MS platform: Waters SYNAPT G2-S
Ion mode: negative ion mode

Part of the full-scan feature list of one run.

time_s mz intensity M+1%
1046 974.913 4.6e2 -
1046 405.267 4.4e2 -
1046 315.254 3.9e2 -
1046 1061.833 3.7e2 -
1046 168.030 2.8e2 -
1049 315.182 5.1e2 -
1049 344.135 4.7e2 -
1049 380.272 3.5e2 -
1049 425.258 3.5e2 -
1049 269.176 3.3e2 -
1049 283.154 3.3e2 -
1049 144.923 3.2e2 -
1052 988.928 6.6e2 -
1052 219.103 5.9e2 -
1052 441.302 5.1e2 -
1052 341.269 4.2e2 -
1052 474.286 3.0e2 -
1055 166.099 7.5e2 -
1055 1060.988 4.5e2 -
1055 1032.955 3.3e2 -
1058 115.921 4.7e3 -
1058 878.665 4.1e2 -
1058 269.139 3.7e2 -
1058 295.155 3.0e2 -
1058 327.219 2.8e2 -
1061 1059.833 5.5e2 -
1061 325.166 5.4e2 -
1061 253.145 3.8e2 -
1061 425.364 2.9e2 -
1061 229.144 2.8e2 -
1065 295.951 5.9e2 -
1065 401.123 5.3e2 -
1065 506.148 3.8e2 -
1065 1048.985 3.3e2 -
1065 336.229 3.2e2 -
1065 323.189 3.0e2 -
1065 293.212 2.8e2 -
1068 1064.005 4.1e2 -
1068 1061.988 3.8e2 -
1068 544.317 3.4e2 -
1068 1089.018 3.1e2 -
1068 471.333 3.0e2 -
1071 277.145 8.7e2 -
1071 313.239 5.7e2 -
1071 431.187 5.4e2 -
1071 100.926 4.0e2 -
1071 473.308 3.8e2 -
1071 732.529 2.9e2 -
1075 379.269 1.2e3 -
1075 509.147 5.1e2 -
1075 1077.013 4.1e2 -
1075 395.389 3.8e2 -
1075 1075.002 2.9e2 -
1075 364.877 2.8e2 -
1075 293.212 2.8e2 -
1078 1060.835 4.6e2 -
1078 230.987 4.6e2 -
1078 367.358 3.7e2 -
1078 223.099 3.4e2 -
1078 295.183 3.2e2 -
1078 223.134 3.1e2 -
1078 241.047 3.0e2 -
1078 248.166 2.9e2 -
1078 228.161 2.8e2 -
1078 171.103 2.8e2 -
1081 230.097 6.1e2 -
1081 716.474 3.8e2 -
1084 224.129 3.0e2 -
1084 206.994 2.9e2 -
1084 710.630 2.8e2 -
1087 207.139 7.8e2 -
1087 162.020 4.0e2 -
1087 227.165 3.8e2 -
1087 411.322 3.7e2 -
1087 503.149 3.7e2 -
1087 220.966 3.4e2 -
1087 313.167 3.3e2 -
1090 118.924 4.7e2 -
1090 311.223 4.5e2 -
1090 277.181 4.2e2 -
1090 313.165 3.7e2 -
1090 365.198 3.3e2 -
1090 352.286 3.3e2 -
1090 130.992 3.1e2 -
1093 878.671 3.8e2 -
1093 571.347 2.8e2 -
1096 242.176 1.4e3 -
1096 1101.879 8.5e2 91
1096 128.928 4.4e2 -
1096 222.840 3.2e2 -
1096 275.167 3.2e2 -
1096 367.215 2.8e2 -
1100 193.088 3.3e2 -
1100 84.939 2.9e2 -
1104 139.007 3.1e3 8
1104 267.159 4.3e2 -
1104 475.157 3.2e2 -
1104 341.203 3.2e2 -
1107 295.228 5.4e2 -
1107 276.961 4.6e2 -
1107 395.317 4.1e2 -
1107 491.358 3.8e2 -
1107 265.108 3.0e2 -
1107 317.213 3.0e2 -
1110 249.150 7.1e2 -
1110 307.157 6.9e2 -
1110 229.090 6.6e2 -
1110 202.030 4.4e2 -
1110 281.140 2.9e2 -
1113 195.139 5.0e2 -
1113 253.145 3.5e2 -
1113 181.001 3.3e2 -
1113 174.861 2.9e2 -
1116 263.166 6.1e2 -
1116 333.207 4.1e2 -
1116 151.040 3.8e2 -
1116 291.079 3.0e2 -
1119 243.159 3.0e2 -
1119 485.348 2.9e2 -
1119 382.177 2.8e2 -
1122 477.326 2.8e2 -
1125 337.205 8.5e2 -
1125 250.146 5.2e2 -
1125 267.145 4.9e2 -
1125 200.859 3.8e2 -
1125 508.148 3.8e2 -
1128 190.888 6.6e2 -
1128 441.253 3.3e2 -
1128 340.940 3.3e2 -
1128 230.900 3.1e2 -
1128 323.222 2.8e2 -
1133 116.928 1.6e3 -
1133 349.204 4.3e2 -
1133 298.156 2.9e2 -
1133 322.213 2.9e2 -
1136 180.859 4.6e2 -
1136 121.029 4.6e2 -
1136 249.032 4.0e2 -
1136 695.547 3.8e2 -
1136 415.069 3.8e2 -
1136 186.114 3.8e2 -
1136 295.183 3.4e2 -
1136 503.321 2.9e2 -
1139 298.887 4.1e2 -
1139 469.284 3.2e2 -
1139 238.073 3.0e2 -
1139 249.115 2.8e2 -
1139 263.131 2.8e2 -
1142 212.911 5.0e2 -
1145 134.895 1.3e3 -
1145 950.675 5.3e2 -
1145 511.147 3.0e2 -
1145 473.310 2.9e2 -
1148 160.892 1.5e3 -
1148 231.931 9.8e2 -
1148 158.892 8.9e2 -
1148 466.309 6.4e2 -
1148 129.976 4.1e2 -
1148 710.631 3.0e2 -
1148 267.124 2.9e2 -
1151 179.071 5.8e2 -
1151 228.903 5.7e2 -
1151 188.888 5.2e2 -
1151 505.335 4.6e2 -
1151 296.890 4.6e2 -
1151 273.962 4.2e2 -
1151 479.374 3.7e2 -
1151 243.179 3.0e2 -
1151 336.229 3.0e2 -
1154 162.893 2.0e3 -
1154 202.940 1.6e3 -
1154 156.895 1.5e3 -
1154 201.941 1.4e3 -
1154 159.893 1.2e3 -
1154 102.957 1.2e3 -
1154 203.941 9.0e2 -
1154 161.893 8.7e2 -
1154 200.940 8.1e2 -
1154 170.945 7.4e2 -
1154 171.048 3.2e2 -
1157 204.941 2.3e3 -
1157 238.931 1.8e3 -
1157 306.919 1.4e3 -
1157 198.942 1.2e3 -
1157 206.943 1.0e3 -
1157 164.895 9.9e2 -
1157 510.881 5.6e2 -
1157 104.954 4.6e2 -
1157 308.916 4.3e2 -
1157 578.869 4.3e2 -
1157 249.978 4.1e2 -
1157 714.843 3.8e2 -
1157 299.919 2.9e2 -
1162 248.960 9.4e3 5
1162 112.986 8.5e3 -
1162 316.948 5.4e3 8
1162 180.973 3.6e3 -
1162 384.935 2.7e3 -
1162 452.923 1.6e3 -
1162 520.910 1.4e3 -
